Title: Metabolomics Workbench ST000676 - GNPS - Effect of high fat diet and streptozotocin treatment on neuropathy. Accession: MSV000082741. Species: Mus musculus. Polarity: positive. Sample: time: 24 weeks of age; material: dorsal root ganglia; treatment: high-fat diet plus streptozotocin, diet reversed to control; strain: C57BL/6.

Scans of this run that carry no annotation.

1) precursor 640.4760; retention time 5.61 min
peakList <- data.frame(mz = c(640.4753, 623.5109, 623.4792, 580.4344, 567.2836, 552.4290, 525.4541, 511.2093, 343.1831, 326.3709, 315.3731, 312.3724, 312.3525, 312.1416, 309.2185, 301.1402, 300.3307, 283.1143, 271.1176),
  intensity = c(9999, 67, 67, 273, 95, 94, 92, 181, 74, 307, 95, 94, 94, 662, 70, 1238, 69, 244, 88))

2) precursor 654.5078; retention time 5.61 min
peakList <- data.frame(mz = c(654.5055, 601.5013, 376.3530, 355.3733, 354.3753, 326.3681, 312.3692, 301.1397),
  intensity = c(4663, 266, 1052, 322, 263, 250, 247, 9999))

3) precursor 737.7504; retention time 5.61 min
peakList <- data.frame(mz = c(679.5125, 678.4954, 596.4738, 595.4805, 554.4910, 552.5029, 551.4955, 459.4160, 412.4451, 412.3849, 398.4082, 384.3839, 383.4248, 383.4046, 383.3271, 382.4229, 382.3965, 366.3751, 355.3756, 354.3777, 326.3427, 184.0721),
  intensity = c(302, 1145, 6528, 536, 1308, 1318, 380, 546, 235, 423, 300, 9999, 447, 1272, 453, 272, 731, 823, 1654, 1796, 472, 671))

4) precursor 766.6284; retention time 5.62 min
peakList <- data.frame(mz = c(766.6177, 749.5699, 749.5268, 731.5112, 625.5172, 623.5072, 577.5103, 469.4099, 468.4101, 413.4219, 413.2682, 412.4397, 412.4215, 385.3842, 384.3847, 376.3539, 341.3017, 340.3919, 339.2883, 313.2690, 301.1422, 184.0718),
  intensity = c(3132, 507, 1597, 267, 1605, 2711, 288, 688, 1316, 351, 9999, 351, 490, 412, 387, 383, 440, 273, 1084, 883, 300, 710))

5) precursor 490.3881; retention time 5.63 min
peakList <- data.frame(mz = c(473.3329, 473.3143, 472.4193, 455.3506, 417.2625, 361.1991, 320.2929, 305.1268, 299.3461, 298.3486, 296.2984, 296.2827, 282.3158, 254.2821, 249.0649, 193.0818, 165.0891, 147.0794, 102.1243),
  intensity = c(546, 2779, 9999, 292, 792, 1554, 7046, 398, 316, 315, 236, 393, 1188, 3529, 396, 2825, 1528, 221, 415))

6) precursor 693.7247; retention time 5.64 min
peakList <- data.frame(mz = c(693.7288, 676.5311, 578.5312, 550.4915, 549.4865, 415.2671, 414.2683, 413.2660, 382.4042, 368.4207, 368.3866, 368.3538, 354.3736, 340.3938, 340.3571, 326.3761, 326.3352, 312.3597, 298.3443, 282.2808, 185.0768, 184.0726),
  intensity = c(2028, 1811, 1678, 3941, 241, 489, 505, 238, 709, 655, 1158, 330, 9999, 442, 338, 261, 238, 774, 850, 1767, 855, 4659))

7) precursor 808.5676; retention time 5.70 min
peakList <- data.frame(mz = c(808.5723, 790.5522, 762.5768, 750.5912, 728.6033, 710.5938, 694.4544, 678.4739, 666.4462, 650.4426, 649.4612, 623.5095, 621.4376, 592.4008, 566.5372, 550.3589, 548.5457, 537.3483, 530.5311, 264.2678, 222.0854, 184.0718),
  intensity = c(9999, 130, 107, 72, 338, 1754, 77, 140, 92, 390, 300, 502, 139, 105, 72, 191, 449, 241, 168, 299, 93, 1178))

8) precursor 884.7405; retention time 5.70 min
peakList <- data.frame(mz = c(884.7343, 828.6683, 802.5209, 699.5349, 531.3998, 354.4113, 354.3727, 298.3442),
  intensity = c(1178, 670, 342, 9999, 281, 630, 764, 209))

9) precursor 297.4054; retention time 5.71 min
peakList <- data.frame(mz = c(280.1658, 206.0915, 205.0844, 150.0264, 149.0229, 122.0299, 121.0268),
  intensity = c(3462, 2627, 945, 8334, 9999, 353, 492))

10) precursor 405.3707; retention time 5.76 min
peakList <- data.frame(mz = c(405.3711, 298.3505, 293.2464, 251.1987, 209.1514),
  intensity = c(9999, 93, 2319, 1043, 430))

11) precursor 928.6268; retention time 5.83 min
peakList <- data.frame(mz = c(911.5666, 651.5369),
  intensity = c(1728, 9999))

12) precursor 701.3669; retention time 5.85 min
peakList <- data.frame(mz = c(603.5294, 575.5057, 299.3524, 298.3429, 184.0735),
  intensity = c(324, 9999, 202, 207, 1625))

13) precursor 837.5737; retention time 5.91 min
peakList <- data.frame(mz = c(652.5400, 651.5347),
  intensity = c(9999, 1110))

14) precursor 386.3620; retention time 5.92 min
peakList <- data.frame(mz = c(386.3653, 369.3578, 369.1968, 369.1479, 368.3847, 368.3510, 368.2665, 338.3697, 328.3547, 300.3282, 298.3148, 298.2995, 296.3269, 284.3323, 282.3190, 268.3029, 147.1171, 100.0784, 85.0696, 55.0608),
  intensity = c(9999, 1131, 150, 75, 2680, 3664, 100, 168, 478, 1730, 364, 200, 112, 1833, 2198, 256, 140, 91, 96, 135))

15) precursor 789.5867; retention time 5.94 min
peakList <- data.frame(mz = c(648.5098, 604.5401, 603.5376, 353.2894, 352.2859, 340.2943, 265.2531),
  intensity = c(1858, 9999, 2812, 207, 201, 205, 216))

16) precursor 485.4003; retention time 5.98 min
peakList <- data.frame(mz = c(485.4004, 467.4456, 467.4333, 411.4472, 363.3256, 345.3175, 321.3174, 313.2864, 303.2957, 165.0903, 149.0588, 137.1319, 137.0589, 135.1184, 121.0294, 111.0892, 107.0862, 97.0626, 93.0716, 81.0695),
  intensity = c(9999, 141, 353, 99, 399, 304, 2717, 174, 85, 3061, 942, 77, 115, 162, 456, 129, 101, 72, 63, 66))

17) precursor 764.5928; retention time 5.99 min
peakList <- data.frame(mz = c(706.5414, 623.5048, 579.5275, 337.2746, 184.0730),
  intensity = c(2312, 9999, 847, 1323, 420))

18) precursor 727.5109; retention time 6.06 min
peakList <- data.frame(mz = c(727.5062, 725.2454, 668.5004, 601.5206, 586.5007, 586.4787, 585.5117, 544.5098, 522.5093, 340.2916, 339.2793),
  intensity = c(1892, 476, 9999, 3224, 1218, 336, 641, 5917, 462, 409, 349))

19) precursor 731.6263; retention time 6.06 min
peakList <- data.frame(mz = c(729.2377, 713.5890, 186.0761, 185.0759, 184.0732, 124.9991),
  intensity = c(311, 655, 888, 2882, 9999, 376))

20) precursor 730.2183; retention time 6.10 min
peakList <- data.frame(mz = c(727.5811, 589.5084, 185.0751, 184.0726, 124.9970),
  intensity = c(287, 316, 807, 9999, 277))

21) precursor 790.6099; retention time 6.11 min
peakList <- data.frame(mz = c(732.5551, 649.5159, 605.5444, 604.5384, 603.5364, 184.0728),
  intensity = c(9999, 450, 4648, 898, 615, 1493))

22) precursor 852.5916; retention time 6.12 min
peakList <- data.frame(mz = c(852.5869, 834.5740, 817.2037, 806.5705, 794.5697, 772.6266, 754.6179, 734.5656, 667.5676, 653.5452, 592.5686, 574.5629, 562.5633, 447.1172, 429.0926, 373.0993, 371.0981, 357.0663, 356.0689, 355.0672, 267.0028, 264.2686),
  intensity = c(7861, 572, 778, 2374, 1241, 2695, 9999, 603, 2333, 834, 2137, 2306, 563, 439, 584, 707, 448, 1066, 476, 1369, 424, 607))

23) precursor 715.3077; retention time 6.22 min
peakList <- data.frame(mz = c(600.5258, 589.5350, 574.5135, 574.4863, 573.4736, 184.0807),
  intensity = c(3594, 594, 4562, 9999, 585, 829))

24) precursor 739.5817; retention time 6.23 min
peakList <- data.frame(mz = c(739.5771, 680.5027, 598.4847, 559.5758, 556.5085, 265.2707, 264.2673),
  intensity = c(9999, 2207, 84, 99, 1244, 123, 199))

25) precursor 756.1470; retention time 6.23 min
peakList <- data.frame(mz = c(754.5262, 738.6237, 732.5734, 615.5356, 594.5767, 576.6025, 576.5665, 573.4956, 572.4668, 560.5827, 558.5944, 558.5652, 476.3050, 282.2895, 269.2223, 264.2676, 184.0733),
  intensity = c(404, 9999, 597, 1953, 323, 530, 4947, 211, 317, 418, 313, 1008, 289, 222, 362, 3433, 4191))

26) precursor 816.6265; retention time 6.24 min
peakList <- data.frame(mz = c(758.5722, 631.5592, 630.5586, 184.0726),
  intensity = c(9999, 1788, 308, 1286))

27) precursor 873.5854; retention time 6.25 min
peakList <- data.frame(mz = c(873.5867, 856.6212, 758.5772, 688.6542, 688.6299, 687.6152, 613.5565, 184.0735),
  intensity = c(2619, 227, 2854, 428, 255, 265, 9999, 691))

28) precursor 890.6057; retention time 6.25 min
peakList <- data.frame(mz = c(873.5907, 832.5880, 705.5828, 630.5574, 613.5562, 184.0719),
  intensity = c(1514, 9999, 1717, 474, 4731, 747))

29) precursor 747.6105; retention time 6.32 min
peakList <- data.frame(mz = c(730.5632, 604.5366, 603.5422, 340.2942, 339.2903, 310.3088, 308.2937, 185.0754, 184.0729),
  intensity = c(770, 5639, 414, 441, 366, 376, 417, 1281, 9999))

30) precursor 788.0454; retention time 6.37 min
peakList <- data.frame(mz = c(785.0630, 784.5850, 603.5380, 186.0775, 185.0750, 184.0736),
  intensity = c(250, 601, 9999, 947, 1068, 3459))
